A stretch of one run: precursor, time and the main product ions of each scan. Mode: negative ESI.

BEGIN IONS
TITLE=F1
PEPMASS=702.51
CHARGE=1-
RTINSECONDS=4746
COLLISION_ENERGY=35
255.21 26
256.19 3
267.20 100
268.20 18
447.24 7
448.17 5
452.23 15
683.53 14
684.57 12
685.49 15
686.47 8
687.51 3
700.91 7
702.56 4
END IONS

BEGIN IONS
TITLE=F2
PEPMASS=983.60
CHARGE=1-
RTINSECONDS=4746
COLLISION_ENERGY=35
657.11 4
659.08 3
935.13 6
937.06 100
END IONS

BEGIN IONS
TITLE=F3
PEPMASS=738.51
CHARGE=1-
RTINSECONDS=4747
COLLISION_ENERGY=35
279.20 100
280.21 15
476.11 13
477.04 4
END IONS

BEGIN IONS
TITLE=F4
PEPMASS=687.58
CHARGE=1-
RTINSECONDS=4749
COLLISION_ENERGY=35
641.49 100
642.51 15
END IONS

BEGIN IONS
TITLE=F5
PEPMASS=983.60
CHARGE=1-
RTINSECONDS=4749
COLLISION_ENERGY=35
659.09 4
935.11 3
937.02 100
END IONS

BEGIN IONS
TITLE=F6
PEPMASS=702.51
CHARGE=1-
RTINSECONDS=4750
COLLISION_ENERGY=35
255.31 25
256.38 4
267.19 100
268.23 17
434.48 3
447.09 8
448.25 3
452.17 15
683.55 9
684.52 9
685.42 13
686.52 8
700.69 4
702.54 5
END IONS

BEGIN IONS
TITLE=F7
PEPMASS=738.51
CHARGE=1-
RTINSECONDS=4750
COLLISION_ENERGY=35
279.19 100
280.21 20
476.19 17
END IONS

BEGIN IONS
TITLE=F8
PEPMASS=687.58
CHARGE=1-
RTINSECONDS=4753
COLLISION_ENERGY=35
641.51 100
642.53 18
END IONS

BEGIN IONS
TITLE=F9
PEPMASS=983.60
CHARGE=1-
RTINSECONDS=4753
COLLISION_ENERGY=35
657.05 4
659.16 4
937.07 100
END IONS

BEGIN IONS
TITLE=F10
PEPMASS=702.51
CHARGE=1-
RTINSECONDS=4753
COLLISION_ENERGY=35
255.22 28
267.17 100
268.27 15
447.25 8
448.20 3
452.30 11
683.56 13
684.54 11
685.51 15
686.49 13
687.43 3
702.51 6
END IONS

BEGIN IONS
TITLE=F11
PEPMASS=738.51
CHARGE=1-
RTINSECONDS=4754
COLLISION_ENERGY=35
279.18 100
280.29 11
475.73 4
476.33 14
END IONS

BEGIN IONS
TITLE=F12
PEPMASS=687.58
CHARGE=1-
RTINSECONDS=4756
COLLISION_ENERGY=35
641.55 100
642.64 20
END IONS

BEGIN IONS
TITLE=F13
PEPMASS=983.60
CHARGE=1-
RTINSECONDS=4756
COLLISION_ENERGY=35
657.00 5
658.93 4
937.04 100
END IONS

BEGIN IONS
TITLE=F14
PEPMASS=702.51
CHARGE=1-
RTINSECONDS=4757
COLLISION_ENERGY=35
255.24 24
256.26 3
267.18 100
268.30 12
447.32 8
448.34 4
452.16 11
453.19 4
683.53 11
684.50 10
685.50 10
686.51 6
700.94 4
702.60 6
END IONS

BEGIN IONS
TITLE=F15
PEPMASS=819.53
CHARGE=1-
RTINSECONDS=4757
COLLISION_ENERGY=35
277.18 100
278.24 9
512.96 28
513.88 4
537.13 3
561.36 7
749.00 5
772.93 69
773.90 15
END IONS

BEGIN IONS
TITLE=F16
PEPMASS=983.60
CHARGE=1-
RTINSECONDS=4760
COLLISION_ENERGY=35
656.98 4
659.16 4
936.61 12
937.23 100
END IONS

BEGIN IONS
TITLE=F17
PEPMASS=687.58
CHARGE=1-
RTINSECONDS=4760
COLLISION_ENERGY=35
641.53 100
642.54 22
END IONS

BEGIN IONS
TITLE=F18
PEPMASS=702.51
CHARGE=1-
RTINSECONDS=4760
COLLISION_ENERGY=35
255.31 32
256.25 3
267.20 100
268.26 15
447.20 12
448.19 5
452.19 19
453.22 3
683.45 11
684.54 13
685.44 13
686.51 8
687.65 4
702.51 5
END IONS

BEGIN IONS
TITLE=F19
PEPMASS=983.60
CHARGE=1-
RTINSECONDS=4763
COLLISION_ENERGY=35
657.10 4
659.02 4
937.05 100
END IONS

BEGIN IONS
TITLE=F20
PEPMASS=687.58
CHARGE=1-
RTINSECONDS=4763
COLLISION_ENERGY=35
641.51 100
642.53 19
END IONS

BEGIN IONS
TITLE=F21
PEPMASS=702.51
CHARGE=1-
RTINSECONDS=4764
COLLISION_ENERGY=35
255.20 31
256.30 4
267.21 100
268.18 16
447.07 5
448.20 4
452.10 14
683.52 9
684.50 8
685.58 12
686.53 11
687.59 3
700.92 4
702.59 3
END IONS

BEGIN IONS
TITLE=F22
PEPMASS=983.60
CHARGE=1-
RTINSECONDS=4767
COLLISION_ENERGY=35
657.06 4
659.07 5
936.49 8
937.09 100
END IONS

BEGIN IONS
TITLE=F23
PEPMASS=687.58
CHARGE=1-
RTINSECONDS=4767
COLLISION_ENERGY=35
641.53 100
642.64 18
END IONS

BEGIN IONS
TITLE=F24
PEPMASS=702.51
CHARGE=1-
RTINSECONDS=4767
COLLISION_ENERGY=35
255.13 30
256.30 4
267.14 100
268.18 6
447.26 8
448.14 6
452.27 16
683.50 9
684.66 7
685.44 12
686.52 11
687.63 3
700.82 4
702.66 4
END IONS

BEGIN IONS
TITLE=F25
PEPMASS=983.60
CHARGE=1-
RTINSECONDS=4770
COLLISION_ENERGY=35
657.09 4
659.07 5
937.04 100
END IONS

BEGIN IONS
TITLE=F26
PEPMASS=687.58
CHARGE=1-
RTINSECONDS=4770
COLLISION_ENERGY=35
641.50 100
642.53 20
END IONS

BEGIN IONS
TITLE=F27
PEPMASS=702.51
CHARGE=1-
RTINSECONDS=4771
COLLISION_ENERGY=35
255.22 26
267.20 100
268.23 10
447.27 8
448.28 4
452.15 15
453.26 4
683.43 11
684.57 9
685.48 11
686.53 10
687.50 5
702.55 5
END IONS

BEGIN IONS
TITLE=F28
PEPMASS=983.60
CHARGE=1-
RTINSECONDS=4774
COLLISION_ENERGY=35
657.01 5
659.15 3
937.09 100
END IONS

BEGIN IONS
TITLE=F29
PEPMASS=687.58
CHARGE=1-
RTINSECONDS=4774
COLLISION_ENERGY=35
641.52 100
642.64 19
END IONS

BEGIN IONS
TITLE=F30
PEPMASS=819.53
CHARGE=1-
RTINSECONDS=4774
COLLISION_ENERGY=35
277.16 100
278.24 6
512.93 24
561.23 4
772.99 66
773.98 8
END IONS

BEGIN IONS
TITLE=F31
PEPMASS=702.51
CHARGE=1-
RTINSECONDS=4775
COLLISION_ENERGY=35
255.28 32
256.27 3
267.15 100
268.27 16
447.29 6
448.27 4
452.19 12
683.56 9
684.51 11
685.56 10
686.51 6
687.59 5
700.74 5
702.63 4
END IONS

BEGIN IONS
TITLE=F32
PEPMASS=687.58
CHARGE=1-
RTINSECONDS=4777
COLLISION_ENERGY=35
641.51 100
642.50 20
END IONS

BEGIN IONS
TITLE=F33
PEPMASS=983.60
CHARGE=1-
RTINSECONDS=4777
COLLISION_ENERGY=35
657.13 5
659.08 3
937.05 100
END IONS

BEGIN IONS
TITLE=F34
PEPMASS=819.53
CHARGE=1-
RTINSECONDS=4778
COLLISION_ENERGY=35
277.17 100
278.34 10
512.93 20
513.98 4
561.19 4
772.96 68
773.99 15
819.59 3
END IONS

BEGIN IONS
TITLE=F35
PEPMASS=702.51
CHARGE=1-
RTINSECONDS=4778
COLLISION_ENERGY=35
255.16 25
256.17 5
267.17 100
268.15 13
447.19 7
452.27 15
683.41 9
684.49 14
685.55 15
686.57 7
687.55 4
702.67 6
END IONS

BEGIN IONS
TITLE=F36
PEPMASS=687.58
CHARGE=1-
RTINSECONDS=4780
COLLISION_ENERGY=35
641.50 100
642.55 22
END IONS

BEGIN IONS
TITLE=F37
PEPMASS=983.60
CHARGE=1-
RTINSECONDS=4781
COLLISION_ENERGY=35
657.09 4
659.10 5
937.09 100
END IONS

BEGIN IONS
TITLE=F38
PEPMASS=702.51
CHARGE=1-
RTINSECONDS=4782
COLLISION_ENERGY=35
255.18 28
267.18 100
268.22 11
447.35 6
448.36 4
449.27 3
452.08 13
683.41 13
684.68 16
685.59 11
686.44 9
687.72 3
700.84 6
702.45 5
END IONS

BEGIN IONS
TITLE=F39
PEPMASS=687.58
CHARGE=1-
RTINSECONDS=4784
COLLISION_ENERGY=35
641.57 100
642.58 16
END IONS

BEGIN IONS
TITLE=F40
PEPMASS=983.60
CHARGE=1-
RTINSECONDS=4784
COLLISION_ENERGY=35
657.07 4
659.02 5
937.12 100
END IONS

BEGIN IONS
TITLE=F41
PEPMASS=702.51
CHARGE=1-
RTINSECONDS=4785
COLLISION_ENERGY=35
255.16 30
256.28 4
267.17 100
268.28 18
447.24 6
448.22 5
452.22 13
453.25 4
683.51 16
684.53 7
685.41 10
686.47 12
687.50 5
700.61 3
END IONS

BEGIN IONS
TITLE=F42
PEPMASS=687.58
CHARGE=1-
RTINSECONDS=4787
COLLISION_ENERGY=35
641.53 100
642.63 18
END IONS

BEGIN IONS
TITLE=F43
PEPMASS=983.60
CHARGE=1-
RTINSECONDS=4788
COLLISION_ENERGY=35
657.07 4
658.99 3
937.02 100
END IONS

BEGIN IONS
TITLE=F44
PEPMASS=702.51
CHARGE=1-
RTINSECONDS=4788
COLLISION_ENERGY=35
255.16 33
256.25 4
267.18 100
268.26 14
447.37 7
448.28 4
452.19 16
683.54 13
684.61 10
685.55 13
686.50 8
687.50 5
700.72 5
END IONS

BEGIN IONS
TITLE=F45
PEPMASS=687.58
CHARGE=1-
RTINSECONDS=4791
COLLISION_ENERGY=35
641.44 100
642.53 20
END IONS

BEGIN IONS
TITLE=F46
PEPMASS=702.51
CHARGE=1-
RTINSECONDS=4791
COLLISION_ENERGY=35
255.28 31
256.31 3
267.27 100
268.29 11
447.30 10
448.19 5
452.16 18
683.56 13
684.50 9
685.45 10
686.52 8
702.61 4
END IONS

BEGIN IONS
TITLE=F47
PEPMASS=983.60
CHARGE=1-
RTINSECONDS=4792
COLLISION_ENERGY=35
657.02 3
659.07 4
937.10 100
END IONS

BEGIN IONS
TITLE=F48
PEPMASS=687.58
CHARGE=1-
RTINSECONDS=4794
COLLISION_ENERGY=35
641.51 100
642.65 17
END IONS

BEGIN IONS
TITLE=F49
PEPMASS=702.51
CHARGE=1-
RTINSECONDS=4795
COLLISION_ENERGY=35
255.14 25
256.19 5
267.15 100
268.26 12
447.20 9
448.23 5
452.13 18
453.32 5
683.53 14
684.57 7
685.50 12
686.64 9
687.67 5
702.41 5
END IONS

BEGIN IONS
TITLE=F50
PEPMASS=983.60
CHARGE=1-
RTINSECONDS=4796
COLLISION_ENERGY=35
657.13 5
659.00 5
936.43 8
937.11 100
END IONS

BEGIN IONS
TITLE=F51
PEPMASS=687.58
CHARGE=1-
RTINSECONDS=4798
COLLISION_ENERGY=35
641.48 100
642.47 19
END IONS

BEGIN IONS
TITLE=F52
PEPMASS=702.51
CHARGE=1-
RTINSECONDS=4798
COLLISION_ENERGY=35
255.22 23
267.17 100
268.25 11
447.31 9
452.16 19
453.19 3
683.52 11
684.55 11
685.52 18
686.66 6
700.65 4
END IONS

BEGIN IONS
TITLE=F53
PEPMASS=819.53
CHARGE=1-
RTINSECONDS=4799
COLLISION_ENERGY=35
277.15 100
278.29 10
495.12 3
513.00 24
559.13 4
560.14 9
561.30 9
562.17 3
749.41 7
750.34 4
751.44 5
772.91 54
774.10 23
END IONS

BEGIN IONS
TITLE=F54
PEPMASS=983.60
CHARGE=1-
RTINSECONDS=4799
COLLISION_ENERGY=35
657.06 3
658.95 5
937.09 100
END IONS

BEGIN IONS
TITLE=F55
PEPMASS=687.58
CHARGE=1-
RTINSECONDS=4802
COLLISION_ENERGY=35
641.53 100
642.51 19
END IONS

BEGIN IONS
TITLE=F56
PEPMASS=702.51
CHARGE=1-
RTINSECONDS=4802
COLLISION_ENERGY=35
255.21 33
256.17 3
267.17 100
268.17 15
447.25 8
448.31 3
452.26 19
453.34 3
464.08 3
683.48 13
684.50 11
685.49 11
686.47 10
687.54 8
700.65 3
702.61 4
END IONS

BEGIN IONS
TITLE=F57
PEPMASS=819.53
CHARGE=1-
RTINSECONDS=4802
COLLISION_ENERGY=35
277.15 100
278.23 14
513.02 21
538.41 6
560.21 9
561.31 18
749.21 9
750.69 6
772.99 59
774.11 10
819.37 3
END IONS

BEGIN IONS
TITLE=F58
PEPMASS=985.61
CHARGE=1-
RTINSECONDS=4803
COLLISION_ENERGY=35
657.03 6
659.04 5
660.53 3
937.07 97
938.34 79
939.15 100
END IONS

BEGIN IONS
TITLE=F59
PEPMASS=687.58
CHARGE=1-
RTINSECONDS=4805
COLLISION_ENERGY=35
494.88 4
551.64 4
641.51 100
642.55 38
670.41 4
678.94 4
END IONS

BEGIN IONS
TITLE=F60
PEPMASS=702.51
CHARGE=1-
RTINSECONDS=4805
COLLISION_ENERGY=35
255.22 34
256.28 3
267.20 100
268.20 16
452.24 10
464.11 4
468.96 4
596.08 9
630.53 4
637.03 3
654.66 4
655.62 6
683.15 5
683.84 3
685.10 9
686.28 7
687.46 4
702.45 4
END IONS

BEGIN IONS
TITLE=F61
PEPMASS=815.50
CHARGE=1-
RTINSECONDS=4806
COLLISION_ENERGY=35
282.28 3
471.81 6
537.37 22
559.15 100
560.37 4
633.78 6
692.69 3
732.35 5
759.60 5
766.27 4
767.75 5
768.95 6
771.44 6
772.66 5
783.55 4
784.56 8
786.50 3
794.49 7
END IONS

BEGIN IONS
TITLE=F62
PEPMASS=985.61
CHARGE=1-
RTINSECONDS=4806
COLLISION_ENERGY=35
660.40 3
880.21 4
881.48 4
894.80 6
937.13 95
938.24 67
939.17 100
940.18 9
966.47 3
END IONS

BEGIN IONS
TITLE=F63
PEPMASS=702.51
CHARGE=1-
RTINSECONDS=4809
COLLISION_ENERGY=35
255.19 37
267.18 100
268.28 13
447.19 6
452.33 17
649.71 7
654.34 7
655.47 14
656.67 8
657.67 8
678.59 19
680.38 7
682.72 6
683.40 7
684.43 9
685.47 15
688.69 8
699.95 5
END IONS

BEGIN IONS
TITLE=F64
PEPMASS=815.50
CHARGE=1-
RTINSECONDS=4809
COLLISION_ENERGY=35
537.34 14
559.18 100
560.18 13
668.88 13
669.75 12
725.86 10
742.48 24
745.81 17
755.41 11
767.16 10
768.38 30
769.38 32
770.18 19
771.18 12
784.45 9
786.64 17
790.80 13
795.92 12
END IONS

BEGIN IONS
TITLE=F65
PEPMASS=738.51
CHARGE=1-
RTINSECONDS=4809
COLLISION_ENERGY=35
279.26 100
280.33 32
476.19 23
591.06 27
648.64 15
649.33 11
662.69 12
668.63 17
670.98 22
690.64 20
691.94 32
693.30 43
694.37 12
695.55 44
712.00 12
713.48 11
719.27 13
728.80 19
END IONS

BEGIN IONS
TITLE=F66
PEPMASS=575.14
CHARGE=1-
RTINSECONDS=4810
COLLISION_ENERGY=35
426.74 4
484.08 5
486.55 6
501.03 10
502.28 6
518.86 9
527.33 8
528.93 17
530.01 34
531.00 100
531.96 31
532.61 4
546.37 7
556.45 6
558.67 5
560.75 3
564.59 6
567.07 3
END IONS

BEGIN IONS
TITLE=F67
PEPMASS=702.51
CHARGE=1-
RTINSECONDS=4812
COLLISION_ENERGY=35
255.25 18
267.09 100
452.14 22
610.91 9
646.43 10
653.90 7
654.85 6
656.83 6
658.44 12
659.49 9
661.46 8
672.01 6
683.26 16
684.55 19
685.34 20
686.52 12
688.23 11
689.70 6
END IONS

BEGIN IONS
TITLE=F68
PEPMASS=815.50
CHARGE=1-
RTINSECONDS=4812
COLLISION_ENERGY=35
537.24 23
538.39 21
559.19 100
560.06 30
567.08 16
593.65 11
714.02 10
723.70 18
731.27 12
746.76 28
751.32 13
768.98 29
771.46 16
779.41 10
788.74 15
791.85 12
796.07 15
798.05 11
END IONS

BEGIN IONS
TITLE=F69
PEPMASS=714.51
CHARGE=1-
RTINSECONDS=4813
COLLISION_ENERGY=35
255.34 26
279.27 84
280.34 14
452.28 17
507.03 18
639.56 15
654.63 33
655.81 46
656.64 100
657.61 48
666.79 24
667.76 39
669.52 34
671.28 16
686.47 19
687.75 19
688.97 15
697.53 41
END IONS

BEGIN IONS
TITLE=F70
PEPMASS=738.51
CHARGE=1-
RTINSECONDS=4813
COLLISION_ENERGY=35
279.30 100
280.29 68
477.10 24
649.02 26
657.41 33
664.37 24
669.08 23
690.54 33
691.88 54
693.06 49
694.74 54
697.71 25
701.07 35
707.56 20
708.44 31
713.89 36
718.78 29
720.49 22
END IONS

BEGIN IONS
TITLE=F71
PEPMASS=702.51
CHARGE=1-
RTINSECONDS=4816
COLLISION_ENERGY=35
255.21 15
267.21 100
268.21 23
447.23 10
452.09 14
467.89 6
482.07 7
532.40 6
626.32 5
642.63 16
643.76 7
656.09 11
657.90 14
684.05 19
685.06 9
687.15 8
688.57 7
700.48 6
END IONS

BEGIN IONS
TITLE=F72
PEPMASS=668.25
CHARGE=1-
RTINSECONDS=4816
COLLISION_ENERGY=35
243.93 29
262.06 53
303.71 16
402.82 24
405.06 47
414.99 17
446.92 100
465.19 84
520.61 16
601.65 18
611.69 21
622.93 27
623.97 18
626.16 41
643.28 27
650.72 34
653.02 23
668.65 23
END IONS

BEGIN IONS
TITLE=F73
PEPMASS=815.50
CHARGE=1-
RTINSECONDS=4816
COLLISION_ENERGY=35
537.30 41
559.16 100
560.22 32
607.39 13
665.92 12
668.46 31
698.63 14
709.48 17
726.60 11
748.31 11
767.16 12
767.76 33
768.55 44
769.92 22
773.75 11
791.79 12
795.67 16
799.60 11
END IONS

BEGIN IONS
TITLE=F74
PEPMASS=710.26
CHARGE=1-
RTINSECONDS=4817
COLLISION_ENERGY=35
209.26 15
321.82 44
404.92 12
410.94 13
465.05 34
506.95 100
508.03 36
524.74 37
608.22 45
609.30 24
620.68 15
643.79 29
653.80 18
663.82 24
664.86 45
666.66 21
682.46 15
706.49 13
END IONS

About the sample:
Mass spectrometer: Thermo Scientific LTQ FT
